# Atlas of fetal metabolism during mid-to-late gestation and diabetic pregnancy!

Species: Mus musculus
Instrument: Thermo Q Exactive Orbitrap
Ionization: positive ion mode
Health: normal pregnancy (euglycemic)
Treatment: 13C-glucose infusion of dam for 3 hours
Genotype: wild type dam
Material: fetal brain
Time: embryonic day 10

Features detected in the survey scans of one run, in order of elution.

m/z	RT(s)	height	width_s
906.7751	997	2.3e5	19
643.8374	997	2.2e5	19
842.8017	997	2.2e5	22
789.8199	997	2.1e5	19
685.8286	997	1.9e5	19
601.8462	997	1.9e5	19
747.8287	997	1.9e5	22
636.7925	997	1.7e5	19
727.8193	997	1.7e5	19
211.9515	997	1.6e5	22
760.7928	997	1.5e5	19
769.8107	997	1.5e5	22
537.8731	997	1.5e5	16
696.8185	997	1.4e5	16
782.7740	997	1.2e5	19
853.7930	997	1.2e5	26
895.7846	997	1.2e5	16
186.9564	997	1.1e5	22
926.7847	997	1.1e5	26
190.9537	997	1.1e5	26
314.9019	997	1.1e5	19
517.8641	997	1.1e5	19
104.0086	997	1.0e5	29
831.8109	997	1.0e5	22
70.3157	997	9.7e4	16
612.8380	997	9.7e4	19
209.9722	997	9.7e4	26
506.8726	997	9.4e4	19
937.7750	997	9.4e4	22
717.3297	997	8.4e4	16
844.7742	997	8.4e4	19
591.3570	997	8.3e4	16
171.0988	997	8.3e4	29
484.8947	997	8.0e4	32
528.8552	997	7.9e4	22
317.9153	997	7.8e4	22
990.7560	997	7.5e4	22
804.7558	997	7.5e4	16
475.8730	997	7.5e4	13
622.3576	997	7.4e4	16
398.8844	997	7.2e4	19
720.7730	997	7.1e4	19
748.3295	997	6.3e4	19
928.7557	997	6.3e4	19
843.3039	997	6.2e4	19
979.7658	997	6.2e4	26
759.3212	997	5.9e4	19
633.3476	997	5.9e4	16
206.9430	997	5.2e4	39
885.2948	997	5.2e4	16
581.8361	997	4.8e4	16
497.8547	997	4.8e4	26
549.3657	997	4.7e4	16
801.3120	997	4.6e4	19
273.9517	997	4.6e4	16
707.8109	997	4.5e4	19
644.3385	997	4.4e4	16
623.8276	997	4.2e4	23
854.2950	997	4.2e4	23
166.9746	997	4.2e4	26
312.9065	997	4.1e4	29
957.7844	997	4.1e4	29
127.9694	997	4.1e4	29
466.8551	997	3.9e4	13
296.0509	997	3.8e4	26
86.5359	997	3.8e4	16
252.0249	997	3.7e4	19
665.8192	997	3.6e4	26
749.8012	997	3.6e4	16
251.9440	997	3.4e4	13
84.9636	997	3.4e4	22
98.3096	997	3.4e4	16
413.8725	997	3.4e4	13
455.8638	997	3.1e4	16
354.8946	997	2.8e4	22
82.0894	997	2.7e4	16
74.2287	997	2.5e4	19
833.7827	997	2.3e4	29
128.9494	1000	2.7e5	29
168.9712	1000	2.2e5	26
168.9233	1000	2.1e5	19
128.9602	1000	2.0e5	19
128.9436	1000	1.7e5	26
128.9469	1000	1.5e5	29
78.9560	1000	1.3e5	13
234.9592	1000	9.6e4	26
297.0543	1000	7.1e4	26
168.9305	1000	6.7e4	26
675.3388	1000	6.3e4	19
658.7720	1000	6.1e4	22
268.8929	1000	5.9e4	32
234.9076	1000	5.9e4	26
274.9626	1000	5.3e4	22
296.9770	1000	5.2e4	22
234.8925	1000	4.2e4	26
145.9799	1000	4.1e4	26
686.3295	1000	3.9e4	19
444.8727	1000	3.9e4	13
274.8894	1000	3.8e4	19
864.7819	1000	3.7e4	29
